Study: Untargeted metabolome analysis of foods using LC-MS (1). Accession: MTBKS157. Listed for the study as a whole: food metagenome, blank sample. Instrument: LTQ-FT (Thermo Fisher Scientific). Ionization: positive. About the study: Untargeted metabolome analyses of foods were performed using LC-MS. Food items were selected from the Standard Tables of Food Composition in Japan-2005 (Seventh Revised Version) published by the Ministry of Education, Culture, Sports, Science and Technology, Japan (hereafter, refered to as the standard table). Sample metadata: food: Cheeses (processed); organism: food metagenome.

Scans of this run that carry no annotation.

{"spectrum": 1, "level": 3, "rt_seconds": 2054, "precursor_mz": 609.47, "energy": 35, "peak_list": [[209.131, 59], [300.211, 33], [328.307, 76], [364.485, 29], [393.356, 77], [411.369, 101], [413.278, 356], [413.884, 26], [448.303, 26], [490.285, 89], [510.368, 270], [547.479, 52], [565.336, 79], [591.504, 1000]]}

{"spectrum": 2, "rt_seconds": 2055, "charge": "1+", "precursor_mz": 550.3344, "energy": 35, "peak_list": [[197.128, 52], [239.205, 625], [256.247, 493], [295.218, 176], [385.240, 102], [391.393, 77], [402.217, 248], [419.289, 222], [434.311, 236], [437.248, 1000], [451.389, 54], [515.358, 234], [516.403, 63], [533.389, 158]]}

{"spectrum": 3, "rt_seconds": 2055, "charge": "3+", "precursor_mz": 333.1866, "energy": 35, "peak_list": [[242.044, 154], [263.200, 594], [318.054, 470], [321.260, 263], [354.326, 150], [359.515, 321], [368.299, 414], [378.918, 361], [425.817, 474], [426.445, 202], [434.158, 1000], [434.855, 239], [443.091, 759], [494.384, 322]]}

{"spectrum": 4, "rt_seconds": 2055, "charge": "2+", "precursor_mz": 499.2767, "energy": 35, "peak_list": [[263.213, 385], [425.837, 101], [434.133, 93], [442.916, 77], [481.850, 193], [482.492, 87], [490.588, 114], [598.550, 58], [641.431, 65], [707.496, 63], [735.454, 1000], [736.549, 380], [756.454, 333], [757.477, 110]]}

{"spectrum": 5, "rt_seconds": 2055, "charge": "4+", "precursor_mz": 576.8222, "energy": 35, "peak_list": [[279.215, 75], [418.490, 64], [490.896, 107], [525.015, 81], [531.967, 130], [667.157, 75], [670.783, 151], [676.535, 1000], [680.508, 93], [686.421, 48], [707.455, 68], [735.738, 156], [1916.059, 57], [1921.267, 61]]}

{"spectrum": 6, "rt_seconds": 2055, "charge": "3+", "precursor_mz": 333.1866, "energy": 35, "peak_list": [[263.145, 378], [312.214, 170], [318.095, 248], [321.384, 215], [322.124, 144], [327.389, 198], [359.959, 182], [368.375, 622], [378.955, 459], [426.038, 400], [434.120, 842], [434.910, 373], [443.064, 1000], [494.325, 391]]}

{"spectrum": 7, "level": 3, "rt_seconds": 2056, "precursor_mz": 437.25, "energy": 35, "peak_list": [[196.266, 28], [197.152, 43], [239.216, 862], [256.200, 850], [257.298, 49], [274.296, 1000], [321.155, 182], [378.404, 88], [402.197, 173], [403.355, 58], [419.296, 21], [420.367, 224]]}

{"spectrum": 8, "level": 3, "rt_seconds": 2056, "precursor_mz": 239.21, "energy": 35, "peak_list": [[72.004, 72], [96.040, 58], [137.995, 1000], [154.992, 154], [168.202, 114], [168.963, 47], [179.213, 32], [180.082, 283], [193.871, 25], [195.303, 96], [195.942, 146], [197.097, 49], [211.070, 161], [222.103, 275]]}

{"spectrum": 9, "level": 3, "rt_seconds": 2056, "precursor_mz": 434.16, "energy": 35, "peak_list": [[224.231, 39], [263.150, 1000], [264.118, 86], [312.949, 66], [321.397, 293], [338.387, 48], [351.497, 166], [354.091, 38], [360.584, 261], [400.166, 59], [411.449, 162], [416.344, 131], [425.264, 938], [426.003, 166]]}

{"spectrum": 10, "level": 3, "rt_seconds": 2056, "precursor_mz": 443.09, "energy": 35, "peak_list": [[263.367, 30], [434.131, 1000], [435.000, 105]]}

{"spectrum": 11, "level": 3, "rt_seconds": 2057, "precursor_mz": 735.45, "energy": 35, "peak_list": [[485.315, 63], [494.304, 276], [580.557, 448], [598.422, 229], [604.588, 77], [607.358, 132], [622.443, 173], [650.500, 129], [689.563, 65], [690.491, 57], [700.573, 233], [707.556, 737], [717.523, 1000], [718.426, 489]]}

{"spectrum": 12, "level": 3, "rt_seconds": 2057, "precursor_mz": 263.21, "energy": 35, "peak_list": [[166.032, 697], [217.240, 1000], [245.074, 208]]}

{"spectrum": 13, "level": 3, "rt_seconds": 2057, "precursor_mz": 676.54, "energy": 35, "peak_list": [[377.169, 152], [389.139, 135], [566.036, 120], [587.983, 272], [596.432, 332], [600.109, 182], [617.240, 202], [632.535, 242], [633.168, 125], [643.548, 188], [656.421, 117], [660.765, 262], [665.472, 512], [667.467, 1000]]}

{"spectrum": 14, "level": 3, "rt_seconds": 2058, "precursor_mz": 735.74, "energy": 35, "peak_list": [[230.277, 222], [272.026, 175], [279.090, 399], [284.204, 548], [392.369, 627], [397.497, 213], [593.884, 718], [645.540, 1000], [648.539, 126], [649.651, 275], [654.174, 423], [661.547, 967]]}

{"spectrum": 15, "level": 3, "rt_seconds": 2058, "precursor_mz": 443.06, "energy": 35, "peak_list": [[263.143, 23], [434.100, 1000], [434.898, 324]]}

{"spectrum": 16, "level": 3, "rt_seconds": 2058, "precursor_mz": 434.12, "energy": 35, "peak_list": [[166.005, 61], [263.139, 1000], [264.255, 71], [321.256, 123], [321.871, 251], [351.370, 48], [361.403, 68], [379.280, 40], [382.362, 113], [403.399, 76], [411.540, 91], [415.988, 254], [425.095, 821], [425.999, 133]]}

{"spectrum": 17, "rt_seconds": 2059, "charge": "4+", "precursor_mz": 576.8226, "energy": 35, "peak_list": [[670.536, 237], [676.167, 613], [676.828, 1000], [680.711, 255], [735.682, 222], [1932.320, 205], [1942.639, 244], [1944.088, 389], [1945.729, 899], [1952.688, 371], [1962.030, 609], [1981.438, 208], [1992.405, 227], [1995.314, 237]]}

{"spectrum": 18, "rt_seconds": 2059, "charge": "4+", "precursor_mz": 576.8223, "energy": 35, "peak_list": [[279.111, 172], [490.926, 208], [525.167, 143], [531.855, 160], [667.362, 129], [670.565, 133], [676.164, 503], [676.786, 1000], [680.587, 265], [735.771, 277], [1973.516, 217], [1983.355, 315], [1984.166, 150], [1987.463, 303]]}

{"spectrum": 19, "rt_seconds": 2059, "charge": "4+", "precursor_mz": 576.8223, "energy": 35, "peak_list": [[279.159, 90], [490.975, 132], [524.929, 102], [531.965, 114], [643.795, 59], [667.255, 101], [670.433, 110], [676.469, 1000], [680.457, 109], [707.422, 72], [735.694, 220], [1976.675, 93], [1979.602, 107], [1991.093, 69]]}

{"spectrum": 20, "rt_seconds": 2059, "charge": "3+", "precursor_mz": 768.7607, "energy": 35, "peak_list": [[279.146, 51], [676.422, 88], [680.706, 49], [707.449, 41], [709.064, 74], [865.277, 38], [900.772, 64], [957.827, 39], [1005.057, 55], [1013.949, 1000], [1014.785, 201], [1969.351, 126], [1977.190, 47], [1988.832, 61]]}

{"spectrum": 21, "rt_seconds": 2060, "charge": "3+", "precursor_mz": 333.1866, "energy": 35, "peak_list": [[263.118, 500], [312.129, 136], [318.077, 622], [321.565, 478], [327.430, 237], [359.582, 201], [368.424, 592], [379.003, 536], [425.796, 421], [426.542, 150], [434.106, 1000], [434.953, 389], [442.925, 905], [494.366, 332]]}

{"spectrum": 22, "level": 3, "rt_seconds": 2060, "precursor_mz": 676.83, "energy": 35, "peak_list": [[377.293, 409], [552.982, 340], [587.971, 500], [593.973, 452], [596.613, 1000], [602.591, 333], [605.841, 510], [632.467, 606], [639.050, 319], [642.683, 449], [643.589, 423], [649.491, 514], [667.055, 702], [667.744, 735]]}

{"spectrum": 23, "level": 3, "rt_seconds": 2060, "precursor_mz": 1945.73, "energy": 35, "peak_list": [[1870.681, 711], [1882.896, 371], [1901.689, 565], [1907.909, 217], [1914.362, 320], [1918.040, 633], [1921.995, 350], [1927.549, 474], [1929.961, 470], [1937.836, 941], [1939.854, 1000], [1940.529, 542], [1941.667, 264], [1942.290, 318]]}

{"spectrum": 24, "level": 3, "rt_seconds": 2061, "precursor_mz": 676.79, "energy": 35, "peak_list": [[558.483, 242], [559.622, 219], [576.505, 309], [587.887, 248], [605.730, 419], [609.669, 190], [616.675, 295], [632.511, 673], [633.457, 466], [660.632, 223], [661.913, 408], [664.547, 564], [667.202, 1000], [667.956, 377]]}

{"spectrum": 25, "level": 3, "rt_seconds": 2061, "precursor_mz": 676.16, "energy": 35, "peak_list": [[377.296, 300], [547.815, 214], [587.625, 322], [596.438, 246], [605.633, 221], [616.407, 428], [632.674, 195], [633.311, 277], [643.164, 402], [643.913, 277], [649.587, 472], [660.869, 392], [664.623, 238], [667.373, 1000]]}

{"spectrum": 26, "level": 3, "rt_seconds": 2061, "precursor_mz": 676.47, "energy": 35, "peak_list": [[377.223, 238], [505.451, 155], [525.461, 140], [560.374, 162], [587.989, 253], [596.491, 373], [605.566, 332], [616.401, 353], [632.776, 744], [643.146, 225], [660.643, 135], [664.455, 292], [665.123, 135], [667.280, 1000]]}

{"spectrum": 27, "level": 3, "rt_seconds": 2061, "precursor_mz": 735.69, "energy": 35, "peak_list": [[256.421, 127], [279.254, 183], [507.415, 130], [525.533, 106], [575.909, 53], [587.852, 33], [596.684, 1000], [622.480, 40], [623.571, 33], [636.515, 103], [645.018, 467], [645.875, 125], [667.812, 218], [705.058, 270]]}

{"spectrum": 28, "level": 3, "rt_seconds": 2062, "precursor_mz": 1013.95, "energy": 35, "peak_list": [[505.309, 325], [667.651, 1000], [707.555, 484], [777.656, 280], [778.571, 531], [835.474, 993], [880.910, 564], [941.125, 345], [963.982, 312], [991.807, 435], [996.001, 289], [996.674, 354], [1004.631, 692], [1005.504, 432]]}

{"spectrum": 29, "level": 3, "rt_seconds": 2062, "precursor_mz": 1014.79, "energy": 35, "peak_list": [[554.540, 213], [667.529, 355], [668.679, 223], [707.428, 207], [778.415, 308], [779.579, 255], [825.919, 231], [836.569, 237], [837.713, 221], [881.343, 269], [949.879, 524], [996.643, 493], [1000.455, 259], [1005.528, 1000]]}

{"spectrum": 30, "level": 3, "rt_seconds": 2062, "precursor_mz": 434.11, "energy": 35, "peak_list": [[226.081, 50], [263.194, 644], [264.274, 124], [303.272, 85], [312.918, 57], [321.431, 252], [337.301, 95], [351.525, 136], [360.628, 470], [400.244, 80], [411.201, 131], [412.101, 118], [425.132, 1000], [425.969, 214]]}

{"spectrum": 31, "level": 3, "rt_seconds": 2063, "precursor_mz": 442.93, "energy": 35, "peak_list": [[263.158, 37], [424.764, 25], [433.853, 772], [434.495, 1000]]}

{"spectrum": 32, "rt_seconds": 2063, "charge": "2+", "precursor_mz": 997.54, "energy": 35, "peak_list": [[382.306, 47], [400.297, 41], [580.399, 149], [598.454, 83], [641.412, 62], [707.584, 173], [717.526, 134], [718.438, 41], [735.480, 1000], [962.630, 40], [979.603, 88], [1933.427, 54], [1955.935, 76], [1973.602, 68]]}

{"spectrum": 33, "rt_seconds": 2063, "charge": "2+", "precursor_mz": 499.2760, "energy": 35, "peak_list": [[263.143, 338], [264.180, 52], [425.967, 187], [476.540, 96], [482.094, 294], [490.624, 169], [580.444, 58], [641.553, 60], [718.460, 59], [735.505, 1000], [736.459, 395], [737.480, 67], [756.505, 304], [757.466, 152]]}

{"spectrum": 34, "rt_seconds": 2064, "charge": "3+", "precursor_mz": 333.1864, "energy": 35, "peak_list": [[242.117, 142], [263.147, 611], [318.050, 467], [321.302, 229], [321.988, 236], [327.348, 264], [359.568, 225], [368.436, 712], [378.925, 549], [425.933, 552], [434.178, 997], [435.017, 333], [443.004, 1000], [494.366, 414]]}

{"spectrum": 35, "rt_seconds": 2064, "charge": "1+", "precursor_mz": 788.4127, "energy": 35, "peak_list": [[286.205, 29], [382.424, 27], [399.369, 39], [500.445, 60], [511.356, 126], [528.346, 362], [629.562, 88], [640.521, 112], [657.443, 450], [658.504, 164], [675.444, 831], [770.728, 206], [771.492, 1000], [772.655, 29]]}

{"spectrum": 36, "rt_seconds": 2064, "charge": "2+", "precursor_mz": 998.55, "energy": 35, "peak_list": [[364.280, 48], [382.314, 47], [580.496, 144], [598.499, 86], [641.464, 58], [707.490, 156], [708.551, 56], [717.494, 119], [718.479, 84], [735.509, 1000], [736.497, 351], [979.533, 88], [1992.073, 88], [1995.669, 192]]}

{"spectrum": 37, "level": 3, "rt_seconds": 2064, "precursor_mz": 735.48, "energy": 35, "peak_list": [[485.375, 102], [494.402, 288], [580.502, 392], [598.553, 307], [604.420, 139], [605.333, 107], [622.520, 256], [632.669, 112], [650.550, 123], [690.502, 90], [700.383, 269], [707.420, 962], [717.474, 1000], [718.447, 573]]}

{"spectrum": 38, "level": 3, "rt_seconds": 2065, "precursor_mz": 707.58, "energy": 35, "peak_list": [[266.478, 95], [337.227, 55], [351.279, 152], [449.345, 90], [484.421, 83], [485.444, 54], [502.330, 103], [570.362, 180], [577.417, 94], [580.494, 63], [604.684, 107], [622.512, 270], [672.497, 1000], [690.515, 549]]}

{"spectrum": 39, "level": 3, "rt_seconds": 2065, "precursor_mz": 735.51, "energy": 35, "peak_list": [[476.241, 75], [492.149, 144], [494.405, 269], [580.523, 385], [598.476, 156], [604.638, 168], [607.507, 222], [622.494, 224], [633.181, 72], [650.460, 84], [700.571, 193], [707.567, 856], [717.549, 1000], [718.634, 374]]}

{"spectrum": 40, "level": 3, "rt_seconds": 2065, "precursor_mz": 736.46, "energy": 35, "peak_list": [[339.372, 102], [408.180, 86], [495.413, 238], [581.425, 203], [606.399, 90], [607.704, 136], [608.335, 180], [623.393, 151], [701.484, 160], [707.999, 84], [708.609, 570], [717.946, 74], [718.607, 1000], [719.447, 266]]}

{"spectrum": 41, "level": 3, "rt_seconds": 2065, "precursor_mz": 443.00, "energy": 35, "peak_list": [[434.156, 1000], [434.979, 96]]}

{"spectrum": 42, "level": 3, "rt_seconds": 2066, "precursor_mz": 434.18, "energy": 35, "peak_list": [[263.238, 1000], [264.155, 56], [303.183, 36], [321.339, 172], [337.438, 62], [351.346, 39], [353.924, 45], [360.627, 106], [382.522, 44], [400.426, 67], [403.076, 82], [411.409, 164], [424.774, 95], [425.513, 546]]}

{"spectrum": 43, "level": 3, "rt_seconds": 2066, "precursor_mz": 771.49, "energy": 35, "peak_list": [[241.246, 81], [252.006, 30], [269.160, 75], [382.304, 116], [483.488, 101], [494.426, 27], [511.334, 682], [529.435, 27], [612.420, 112], [640.397, 592], [641.570, 24], [658.447, 1000], [753.428, 142], [754.624, 40]]}

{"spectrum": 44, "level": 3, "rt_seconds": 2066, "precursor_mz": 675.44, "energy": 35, "peak_list": [[241.111, 111], [269.205, 41], [286.401, 76], [371.385, 65], [399.333, 191], [500.328, 71], [511.312, 259], [528.353, 695], [529.464, 192], [546.431, 476], [616.402, 54], [640.405, 65], [657.917, 792], [658.563, 1000]]}

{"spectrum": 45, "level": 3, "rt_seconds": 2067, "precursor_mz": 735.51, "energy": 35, "peak_list": [[485.261, 95], [494.477, 331], [580.487, 438], [598.498, 181], [604.524, 187], [605.510, 131], [607.301, 181], [622.473, 260], [650.435, 123], [690.609, 100], [700.535, 260], [707.568, 881], [717.494, 1000], [718.550, 455]]}

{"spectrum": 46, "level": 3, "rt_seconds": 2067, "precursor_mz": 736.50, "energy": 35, "peak_list": [[494.671, 166], [495.403, 196], [580.528, 107], [581.479, 219], [605.566, 120], [608.515, 100], [621.327, 99], [622.659, 119], [623.406, 91], [690.571, 110], [701.703, 252], [708.575, 695], [718.501, 1000], [719.550, 313]]}

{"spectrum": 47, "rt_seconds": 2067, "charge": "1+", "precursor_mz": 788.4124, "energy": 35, "peak_list": [[399.384, 40], [500.382, 47], [511.322, 124], [528.399, 272], [629.452, 86], [640.394, 113], [657.446, 431], [658.402, 181], [675.435, 826], [676.511, 28], [753.633, 27], [770.692, 151], [771.491, 1000], [772.517, 41]]}

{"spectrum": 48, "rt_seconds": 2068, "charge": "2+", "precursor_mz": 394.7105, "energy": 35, "peak_list": [[132.071, 43], [243.154, 43], [261.052, 49], [371.687, 131], [376.798, 65], [385.691, 339], [528.345, 200], [657.392, 1000]]}

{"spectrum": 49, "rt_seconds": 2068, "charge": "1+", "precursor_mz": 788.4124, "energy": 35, "peak_list": [[500.316, 83], [511.306, 104], [528.349, 301], [529.388, 74], [629.546, 79], [640.506, 99], [657.423, 447], [658.484, 279], [659.428, 88], [675.450, 805], [676.445, 347], [770.668, 119], [771.521, 1000], [772.522, 513]]}

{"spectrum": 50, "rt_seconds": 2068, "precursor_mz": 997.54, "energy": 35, "peak_list": [[382.342, 42], [400.207, 33], [580.510, 111], [598.478, 81], [622.267, 34], [641.495, 67], [700.468, 25], [707.585, 159], [717.459, 128], [718.579, 45], [735.484, 1000], [756.563, 33], [832.586, 40], [979.590, 73]]}

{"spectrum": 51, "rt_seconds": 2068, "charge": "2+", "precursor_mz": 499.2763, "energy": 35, "peak_list": [[242.087, 72], [263.094, 323], [357.349, 70], [425.981, 216], [434.043, 83], [476.569, 83], [481.952, 291], [482.880, 76], [490.517, 117], [641.491, 94], [735.508, 1000], [736.518, 388], [756.444, 314], [757.473, 137]]}

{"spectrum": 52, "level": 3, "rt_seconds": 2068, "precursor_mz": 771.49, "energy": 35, "peak_list": [[241.223, 55], [269.063, 101], [382.261, 85], [483.396, 151], [511.363, 584], [529.449, 70], [612.505, 134], [623.160, 25], [639.863, 40], [640.544, 737], [658.398, 1000], [753.509, 62]]}

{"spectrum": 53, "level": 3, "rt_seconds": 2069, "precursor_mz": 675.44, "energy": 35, "peak_list": [[269.198, 21], [286.281, 39], [381.419, 30], [382.297, 22], [399.536, 56], [500.259, 102], [511.241, 167], [528.366, 487], [529.423, 81], [546.381, 329], [616.488, 30], [640.318, 23], [657.491, 148], [658.444, 1000]]}

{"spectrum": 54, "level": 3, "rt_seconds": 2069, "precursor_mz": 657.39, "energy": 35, "peak_list": [[269.112, 35], [286.223, 44], [371.250, 36], [382.347, 57], [399.305, 88], [500.491, 116], [511.324, 151], [528.351, 1000], [544.547, 20], [612.482, 29], [629.539, 675], [639.553, 129], [640.521, 181]]}

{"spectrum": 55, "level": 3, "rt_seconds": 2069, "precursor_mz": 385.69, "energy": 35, "peak_list": [[225.195, 37], [243.085, 111], [259.392, 25], [298.249, 61], [307.430, 30], [312.155, 66], [321.283, 31], [353.765, 122], [362.718, 241], [367.771, 110], [371.916, 329], [376.718, 1000]]}

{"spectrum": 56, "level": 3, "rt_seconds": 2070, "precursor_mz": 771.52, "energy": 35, "peak_list": [[241.149, 51], [269.183, 124], [382.382, 111], [483.281, 108], [511.333, 597], [512.450, 70], [612.445, 87], [622.375, 37], [640.397, 743], [641.475, 106], [658.366, 1000], [659.338, 220], [753.585, 131], [754.698, 67]]}

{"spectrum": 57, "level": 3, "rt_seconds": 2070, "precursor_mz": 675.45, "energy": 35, "peak_list": [[269.103, 30], [371.513, 49], [382.393, 56], [399.424, 53], [500.403, 96], [511.433, 221], [528.340, 392], [529.336, 117], [546.397, 376], [547.463, 49], [640.459, 44], [657.487, 181], [658.432, 1000], [659.540, 242]]}

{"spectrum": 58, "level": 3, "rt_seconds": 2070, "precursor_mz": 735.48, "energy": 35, "peak_list": [[476.920, 75], [494.292, 238], [580.423, 407], [598.542, 257], [604.481, 139], [605.312, 98], [607.479, 108], [622.376, 146], [650.455, 152], [690.496, 87], [700.448, 358], [707.472, 936], [717.476, 1000], [718.497, 410]]}

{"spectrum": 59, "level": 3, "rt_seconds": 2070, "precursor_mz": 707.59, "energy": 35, "peak_list": [[351.474, 107], [398.351, 90], [466.326, 190], [484.435, 75], [502.511, 242], [545.304, 70], [570.518, 251], [577.418, 191], [598.452, 153], [622.611, 221], [662.367, 81], [672.553, 1000], [689.383, 103], [690.604, 561]]}

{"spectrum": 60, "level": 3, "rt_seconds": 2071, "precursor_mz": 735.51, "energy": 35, "peak_list": [[379.419, 71], [494.474, 298], [563.535, 75], [580.544, 197], [598.484, 141], [604.533, 131], [607.506, 85], [622.596, 117], [650.355, 66], [690.580, 67], [700.536, 163], [707.615, 814], [717.479, 1000], [718.543, 388]]}

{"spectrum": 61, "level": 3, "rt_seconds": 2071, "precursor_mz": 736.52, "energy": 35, "peak_list": [[494.157, 113], [495.436, 122], [580.584, 160], [581.608, 121], [599.192, 105], [605.381, 79], [608.501, 165], [623.378, 267], [633.390, 90], [690.445, 120], [701.316, 85], [708.491, 715], [718.530, 1000], [719.425, 554]]}

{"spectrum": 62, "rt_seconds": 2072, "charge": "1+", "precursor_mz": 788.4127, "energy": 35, "peak_list": [[269.154, 41], [399.307, 29], [483.354, 31], [500.448, 57], [511.312, 121], [528.321, 334], [629.461, 93], [640.440, 100], [657.446, 421], [658.513, 175], [675.424, 849], [770.653, 154], [771.534, 1000], [772.513, 32]]}

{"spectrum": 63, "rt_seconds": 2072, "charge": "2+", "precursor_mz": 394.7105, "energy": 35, "peak_list": [[132.033, 39], [243.189, 43], [261.034, 60], [371.678, 90], [376.744, 70], [385.729, 374], [528.454, 224], [657.455, 1000]]}

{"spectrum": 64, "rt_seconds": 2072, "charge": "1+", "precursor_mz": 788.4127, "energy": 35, "peak_list": [[500.294, 65], [511.279, 131], [528.368, 380], [529.383, 99], [629.483, 81], [640.296, 119], [657.422, 457], [658.439, 332], [659.465, 94], [675.485, 833], [676.468, 297], [770.701, 146], [771.501, 1000], [772.516, 529]]}

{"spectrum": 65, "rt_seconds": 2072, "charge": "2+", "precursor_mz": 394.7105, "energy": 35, "peak_list": [[132.025, 50], [243.174, 49], [261.114, 70], [329.318, 42], [371.659, 87], [372.311, 36], [376.698, 50], [385.798, 481], [528.362, 220], [529.408, 42], [657.412, 1000], [658.422, 180]]}

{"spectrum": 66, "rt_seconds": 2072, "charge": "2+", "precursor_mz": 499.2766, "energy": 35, "peak_list": [[263.210, 364], [426.048, 196], [434.165, 79], [442.797, 58], [476.476, 95], [482.059, 317], [490.488, 131], [641.540, 93], [707.665, 68], [735.542, 1000], [736.529, 385], [737.551, 72], [756.483, 313], [757.515, 185]]}

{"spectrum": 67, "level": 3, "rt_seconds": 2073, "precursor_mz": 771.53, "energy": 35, "peak_list": [[241.321, 82], [269.078, 111], [381.768, 23], [382.489, 88], [483.470, 58], [494.420, 44], [511.380, 672], [612.395, 149], [640.464, 756], [641.456, 36], [657.818, 56], [658.481, 1000], [753.494, 144], [754.543, 23]]}

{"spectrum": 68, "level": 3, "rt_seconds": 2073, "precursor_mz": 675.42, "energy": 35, "peak_list": [[241.315, 62], [269.181, 93], [286.240, 84], [287.041, 23], [399.222, 49], [483.602, 23], [500.359, 51], [511.352, 270], [528.346, 523], [529.355, 111], [546.487, 501], [616.530, 22], [657.431, 229], [658.405, 1000]]}

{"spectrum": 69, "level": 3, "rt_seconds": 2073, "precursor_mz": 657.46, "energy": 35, "peak_list": [[371.332, 69], [381.465, 23], [382.387, 26], [399.313, 110], [483.498, 49], [493.080, 22], [500.373, 125], [511.258, 169], [528.307, 1000], [546.388, 20], [612.202, 24], [629.452, 793], [639.626, 165], [640.486, 162]]}

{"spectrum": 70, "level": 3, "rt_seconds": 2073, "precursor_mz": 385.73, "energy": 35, "peak_list": [[243.213, 158], [270.267, 27], [298.231, 77], [306.176, 28], [312.259, 31], [320.170, 96], [353.826, 159], [358.864, 51], [362.799, 275], [367.719, 146], [371.753, 375], [372.360, 49], [376.724, 1000], [377.597, 28]]}

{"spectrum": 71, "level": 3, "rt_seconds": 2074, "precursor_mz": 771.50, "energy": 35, "peak_list": [[241.145, 46], [269.303, 94], [382.315, 159], [483.273, 78], [494.318, 38], [511.310, 609], [512.298, 40], [612.363, 79], [640.394, 506], [641.366, 115], [658.386, 1000], [659.423, 223], [753.506, 120], [754.633, 68]]}

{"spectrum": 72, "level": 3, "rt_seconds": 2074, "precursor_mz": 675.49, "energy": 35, "peak_list": [[286.029, 39], [287.131, 39], [399.409, 50], [483.238, 62], [500.355, 86], [511.347, 174], [512.372, 35], [528.319, 555], [529.488, 208], [546.440, 293], [547.345, 68], [657.619, 194], [658.443, 1000], [659.443, 357]]}

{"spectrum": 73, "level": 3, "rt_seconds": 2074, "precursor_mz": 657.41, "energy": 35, "peak_list": [[241.235, 30], [371.323, 50], [380.361, 33], [399.308, 149], [483.463, 38], [500.374, 146], [509.368, 39], [511.386, 139], [528.374, 1000], [529.492, 31], [612.512, 41], [629.465, 692], [639.373, 165], [640.460, 243]]}

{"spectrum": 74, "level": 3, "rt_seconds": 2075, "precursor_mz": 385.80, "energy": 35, "peak_list": [[129.999, 31], [225.095, 31], [243.157, 124], [298.076, 29], [312.224, 61], [320.279, 47], [321.235, 40], [354.062, 92], [362.673, 322], [367.661, 74], [371.791, 466], [372.626, 40], [376.749, 1000], [377.429, 36]]}

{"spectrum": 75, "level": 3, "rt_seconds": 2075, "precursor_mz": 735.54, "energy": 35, "peak_list": [[379.228, 106], [494.375, 264], [580.430, 373], [581.377, 60], [598.444, 195], [604.325, 81], [606.704, 77], [607.372, 140], [622.458, 109], [650.574, 168], [700.334, 321], [707.469, 831], [717.523, 1000], [718.447, 427]]}

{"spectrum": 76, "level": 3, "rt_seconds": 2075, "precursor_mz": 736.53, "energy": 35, "peak_list": [[494.642, 179], [495.627, 159], [571.422, 136], [580.765, 188], [581.606, 131], [605.503, 172], [608.060, 122], [623.353, 307], [633.150, 137], [691.491, 155], [701.437, 288], [708.601, 667], [718.515, 1000], [719.439, 311]]}

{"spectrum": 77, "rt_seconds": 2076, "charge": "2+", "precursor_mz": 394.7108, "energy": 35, "peak_list": [[131.974, 45], [243.154, 50], [261.164, 61], [329.184, 37], [371.930, 93], [376.725, 78], [385.734, 426], [528.452, 244], [657.414, 1000]]}

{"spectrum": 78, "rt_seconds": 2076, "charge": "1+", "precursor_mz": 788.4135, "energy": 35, "peak_list": [[511.341, 123], [528.376, 349], [529.345, 101], [629.454, 83], [640.425, 86], [641.461, 56], [657.479, 406], [658.420, 308], [659.571, 63], [675.409, 802], [676.552, 352], [770.618, 163], [771.510, 1000], [772.522, 504]]}

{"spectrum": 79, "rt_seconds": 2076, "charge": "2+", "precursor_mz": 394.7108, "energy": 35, "peak_list": [[132.078, 46], [243.092, 50], [261.164, 77], [329.328, 34], [371.669, 85], [372.334, 36], [376.824, 74], [385.793, 525], [528.375, 235], [529.486, 41], [639.452, 21], [657.438, 1000], [658.531, 235]]}

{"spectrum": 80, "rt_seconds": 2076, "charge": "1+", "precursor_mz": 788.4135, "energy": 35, "peak_list": [[512.380, 95], [528.331, 150], [529.427, 296], [530.492, 147], [657.522, 115], [658.403, 445], [659.445, 333], [660.534, 101], [675.555, 201], [676.491, 740], [677.519, 483], [771.690, 172], [772.501, 1000], [773.505, 849]]}

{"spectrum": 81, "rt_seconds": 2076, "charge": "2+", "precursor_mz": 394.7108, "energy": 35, "peak_list": [[131.990, 59], [243.120, 42], [261.061, 44], [262.129, 31], [329.682, 49], [372.262, 104], [377.224, 57], [386.281, 621], [528.346, 82], [529.392, 207], [640.549, 22], [657.618, 296], [658.447, 1000], [659.483, 145]]}

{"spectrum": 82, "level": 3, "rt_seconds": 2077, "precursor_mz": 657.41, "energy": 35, "peak_list": [[286.227, 25], [371.318, 57], [382.259, 35], [399.295, 109], [500.348, 121], [511.323, 118], [528.364, 1000], [598.455, 25], [612.438, 41], [613.569, 25], [622.445, 52], [629.447, 744], [639.437, 126], [640.416, 234]]}

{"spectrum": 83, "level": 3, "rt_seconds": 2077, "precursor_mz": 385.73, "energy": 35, "peak_list": [[243.098, 122], [255.579, 22], [270.198, 45], [285.929, 35], [289.335, 28], [298.308, 61], [312.158, 48], [320.274, 66], [321.431, 28], [353.858, 104], [362.772, 275], [367.803, 119], [371.813, 346], [376.749, 1000]]}

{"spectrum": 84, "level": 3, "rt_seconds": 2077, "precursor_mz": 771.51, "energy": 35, "peak_list": [[241.299, 103], [269.280, 87], [354.268, 29], [382.323, 127], [483.409, 120], [511.352, 683], [512.334, 112], [612.457, 92], [640.416, 881], [641.444, 109], [658.417, 1000], [659.411, 173], [753.465, 130], [754.582, 66]]}

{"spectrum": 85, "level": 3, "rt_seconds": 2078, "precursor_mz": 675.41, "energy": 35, "peak_list": [[241.169, 31], [269.216, 44], [286.222, 71], [371.434, 32], [382.272, 55], [399.146, 114], [500.469, 112], [511.317, 167], [528.369, 432], [529.375, 120], [546.435, 303], [657.551, 272], [658.470, 1000], [659.436, 184]]}

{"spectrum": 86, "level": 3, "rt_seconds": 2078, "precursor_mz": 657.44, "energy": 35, "peak_list": [[269.028, 41], [286.199, 29], [371.351, 26], [382.392, 42], [399.351, 91], [500.381, 120], [511.342, 126], [528.351, 1000], [529.520, 28], [612.476, 46], [629.445, 749], [630.486, 24], [639.402, 123], [640.449, 270]]}

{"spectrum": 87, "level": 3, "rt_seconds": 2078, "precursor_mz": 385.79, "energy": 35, "peak_list": [[214.842, 25], [243.161, 65], [302.975, 25], [312.111, 44], [320.337, 46], [353.882, 108], [362.681, 205], [367.780, 80], [371.869, 396], [376.751, 1000]]}

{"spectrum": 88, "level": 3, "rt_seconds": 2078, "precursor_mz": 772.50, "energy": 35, "peak_list": [[383.220, 160], [511.376, 265], [512.394, 542], [513.247, 142], [613.411, 144], [624.531, 89], [640.785, 342], [641.552, 504], [642.505, 348], [658.412, 261], [659.434, 1000], [660.443, 509], [754.477, 122], [755.590, 233]]}

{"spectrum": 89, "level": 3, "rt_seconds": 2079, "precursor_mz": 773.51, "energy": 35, "peak_list": [[269.103, 144], [383.331, 61], [384.146, 60], [467.632, 122], [484.209, 141], [511.419, 242], [512.329, 259], [513.353, 526], [614.299, 130], [641.377, 135], [642.380, 681], [659.418, 333], [660.478, 1000], [755.448, 408]]}

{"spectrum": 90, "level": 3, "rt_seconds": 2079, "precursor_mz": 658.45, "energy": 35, "peak_list": [[382.454, 49], [399.281, 85], [400.336, 86], [484.388, 46], [501.485, 84], [512.376, 135], [528.386, 281], [529.413, 1000], [530.370, 69], [614.572, 44], [629.854, 65], [630.468, 721], [640.390, 167], [641.449, 291]]}

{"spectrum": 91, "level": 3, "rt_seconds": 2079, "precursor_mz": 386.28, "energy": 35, "peak_list": [[197.062, 30], [243.082, 135], [244.378, 31], [298.942, 53], [312.794, 28], [320.310, 29], [345.226, 41], [354.138, 56], [363.169, 249], [368.172, 188], [372.183, 374], [373.075, 70], [377.221, 1000], [377.943, 48]]}
